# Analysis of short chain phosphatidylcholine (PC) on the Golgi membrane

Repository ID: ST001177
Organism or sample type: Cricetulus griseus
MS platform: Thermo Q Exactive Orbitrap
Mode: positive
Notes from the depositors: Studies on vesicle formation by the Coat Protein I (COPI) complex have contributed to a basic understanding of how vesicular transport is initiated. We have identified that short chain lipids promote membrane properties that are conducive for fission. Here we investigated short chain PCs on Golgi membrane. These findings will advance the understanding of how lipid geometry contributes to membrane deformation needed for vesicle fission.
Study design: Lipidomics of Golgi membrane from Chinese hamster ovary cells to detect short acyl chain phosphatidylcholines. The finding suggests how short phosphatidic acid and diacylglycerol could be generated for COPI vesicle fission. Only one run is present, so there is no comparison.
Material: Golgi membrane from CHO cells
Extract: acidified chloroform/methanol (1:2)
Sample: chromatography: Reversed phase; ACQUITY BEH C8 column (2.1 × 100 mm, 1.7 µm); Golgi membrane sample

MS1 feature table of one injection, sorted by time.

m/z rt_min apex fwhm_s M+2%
695.573 20.65 1.9e6 6 -
520.509 20.65 1.7e6 7 -
692.728 20.65 1.7e6 7 -
479.446 20.65 1.4e6 7 -
675.702 20.65 1.1e6 16 -
828.744 20.65 1.0e6 13 -
519.441 20.65 1.0e6 6 -
603.644 20.65 9.6e5 6 -
595.472 20.65 9.2e5 7 -
599.503 20.65 9.1e5 21 -
673.722 20.65 6.2e5 7 -
910.785 20.67 3.1e6 9 -
852.748 20.67 1.6e6 6 -
561.488 20.67 1.6e6 9 -
927.741 20.67 1.5e6 6 -
937.805 20.67 6.2e5 11 -
843.684 20.70 2.4e6 7 -
844.687 20.70 2.2e6 6 -
259.242 20.70 2.0e6 13 -
878.763 20.70 1.7e6 10 -
205.686 20.70 1.6e6 7 -
257.226 20.72 2.0e6 16 -
991.921 20.72 1.2e6 6 -
706.744 20.72 1.2e6 11 -
313.289 20.72 9.7e5 9 -
229.195 20.72 8.7e5 9 -
205.937 20.72 8.1e5 6 -
823.380 20.72 7.5e5 6 -
649.591 20.74 1.4e6 9 -
233.226 20.74 1.3e6 13 -
219.210 20.74 1.1e6 7 -
247.242 20.74 1.1e6 13 -
621.488 20.74 7.5e5 6 -
370.330 20.74 6.3e5 7 -
285.257 20.74 4.1e5 13 -
974.815 20.74 3.5e5 17 -
869.700 20.77 3.0e6 9 -
212.190 20.77 1.9e6 7 -
903.741 20.77 1.7e6 11 -
287.273 20.77 1.6e6 14 -
884.829 20.77 1.5e6 4 -
737.702 20.77 1.3e6 6 -
219.174 20.77 1.2e6 10 -
212.441 20.77 1.0e6 7 -
936.799 20.77 9.6e5 11 -
260.245 20.77 4.2e5 11 -
299.273 20.77 3.9e5 10 -
521.456 20.79 4.5e6 9 -
912.801 20.79 3.8e6 9 -
754.728 20.79 3.6e6 9 -
537.489 20.79 3.3e6 7 -
895.715 20.79 3.0e6 6 -
875.700 20.79 2.8e6 6 -
854.763 20.79 2.5e6 9 -
597.488 20.79 2.5e6 7 -
846.293 20.79 2.1e6 6 -
804.746 20.79 2.1e6 7 -
218.694 20.79 1.3e6 7 -
496.444 20.79 1.0e6 7 -
218.945 20.79 8.0e5 6 -
830.761 20.81 2.4e6 7 -
841.727 20.81 2.3e6 6 -
763.717 20.81 2.2e6 6 -
929.756 20.81 1.4e6 9 -
867.740 20.84 4.6e6 6 -
547.472 20.84 3.8e6 9 -
562.527 20.84 2.9e6 7 -
533.493 20.84 2.1e6 6 -
718.649 20.84 2.0e6 6 -
789.732 20.84 1.8e6 6 -
938.816 20.84 1.7e6 7 -
367.336 20.84 1.3e6 9 -
703.732 20.84 6.5e5 17 -
623.503 20.86 4.0e6 6 -
589.519 20.86 4.0e6 6 -
981.278 20.86 2.6e6 6 -
495.477 20.86 2.2e6 9 -
939.820 20.86 2.2e6 6 -
573.487 20.86 1.4e6 7 -
976.833 20.86 1.2e6 6 -
851.704 20.89 3.2e6 6 -
794.759 20.89 2.1e6 10 -
212.694 20.89 1.6e6 7 -
521.493 20.89 1.1e6 11 -
932.806 20.91 3.1e6 6 -
649.519 20.91 1.8e6 7 -
851.441 20.91 1.1e6 6 -
897.731 20.93 3.6e6 9 -
219.198 20.93 2.7e6 6 -
219.449 20.93 1.5e6 6 -
214.095 20.93 6.5e5 11 -
259.242 20.96 5.1e6 9 -
856.779 20.96 4.7e6 7 -
599.503 20.96 4.3e6 9 -
233.226 20.96 3.8e6 9 -
651.535 20.96 3.6e6 7 -
934.823 20.96 3.5e6 11 -
247.242 20.96 3.1e6 9 -
215.179 20.96 3.1e6 7 -
229.195 20.96 3.0e6 7 -
299.273 20.96 2.9e6 7 -
565.518 20.96 2.8e6 10 -
313.289 20.96 2.7e6 9 -
245.226 20.96 2.2e6 7 -
203.179 20.96 2.1e6 7 -
217.195 20.96 1.8e6 10 -
225.702 20.96 1.7e6 7 -
339.289 20.96 1.6e6 11 -
271.242 20.96 1.4e6 7 -
611.540 20.96 1.2e6 11 -
241.195 20.96 6.1e5 9 -
651.608 20.98 3.8e6 7 -
273.257 20.98 3.7e6 7 -
285.257 20.98 2.0e6 9 -
839.746 21.00 4.1e6 4 -
587.540 21.00 4.0e6 9 -
673.589 21.00 3.9e6 7 -
813.731 21.00 3.8e6 6 -
895.771 21.00 3.7e6 4 -
844.784 21.00 3.1e6 4 -
694.650 21.00 2.9e6 7 -
923.746 21.00 2.6e6 6 -
602.522 21.00 2.4e6 10 -
865.766 21.00 1.9e6 4 -
894.796 21.00 1.3e6 6 -
748.791 21.00 1.2e6 6 -
978.846 21.00 1.1e6 13 -
313.273 21.00 1.1e6 10 -
235.242 21.00 5.3e5 6 -
857.754 21.03 3.2e6 7 -
563.503 21.03 3.1e6 13 -
682.650 21.03 2.0e6 4 -
805.765 21.05 1.9e6 7 -
899.744 21.05 1.7e6 11 -
219.701 21.05 1.2e6 9 -
896.809 21.05 1.1e6 7 -
575.539 21.08 3.0e6 9 -
607.557 21.08 2.9e6 6 -
632.569 21.08 2.9e6 6 -
942.848 21.08 2.8e6 9 -
627.534 21.08 2.0e6 9 -
925.760 21.08 1.7e6 9 -
980.863 21.08 1.5e6 7 -
226.456 21.08 7.5e5 4 -
935.802 21.10 5.0e6 7 -
240.268 21.10 5.0e6 13 -
815.746 21.10 3.8e6 7 -
653.550 21.10 1.4e6 9 -
215.088 21.10 3.4e5 27 -
936.840 21.12 2.8e6 13 -
938.853 21.12 2.2e6 14 -
692.764 21.12 1.0e6 6 -
209.199 21.12 4.3e5 6 -
266.284 21.15 2.5e6 13 -
722.681 21.15 1.3e6 6 -
897.787 21.15 6.5e5 6 -
899.826 21.15 5.6e5 13 -
871.808 21.17 2.4e6 13 -
891.776 21.17 6.1e5 7 -
911.799 21.19 4.9e6 7 -
591.534 21.19 3.9e6 9 -
833.797 21.19 2.7e6 7 -
629.550 21.19 2.0e6 9 -
982.878 21.19 1.5e6 10 -
939.858 21.19 1.4e6 11 -
617.550 21.19 1.4e6 7 -
855.777 21.19 1.4e6 7 -
900.840 21.19 1.2e6 13 -
615.571 21.19 1.2e6 11 -
894.796 21.19 1.0e6 7 -
953.792 21.19 8.6e5 6 -
928.782 21.19 7.3e5 4 -
673.722 21.19 7.3e5 26 -
669.334 21.19 6.2e5 7 -
882.796 21.19 4.7e5 9 -
603.570 21.22 3.6e6 7 -
607.565 21.22 3.1e6 17 -
938.818 21.22 2.6e6 6 -
963.834 21.22 2.2e6 6 -
859.812 21.22 1.4e6 6 -
771.795 21.22 1.2e6 21 -
970.879 21.22 1.2e6 9 -
776.822 21.22 9.0e5 11 -
659.706 21.22 5.2e5 24 -
643.565 21.22 4.3e5 7 -
843.777 21.24 4.6e6 7 -
895.850 21.24 2.7e6 9 -
790.838 21.24 1.7e6 11 -
902.854 21.24 1.7e6 9 -
268.299 21.24 1.7e6 11 -
687.738 21.24 8.6e5 24 -
731.763 21.24 7.6e5 20 -
895.808 21.27 2.4e6 7 -
995.330 21.27 9.2e5 6 -
966.885 21.27 5.4e5 11 -
873.827 21.29 4.8e6 9 -
972.895 21.29 4.7e6 7 -
720.795 21.29 1.3e6 14 -
593.549 21.29 6.7e5 11 -
713.753 21.29 3.7e5 29 -
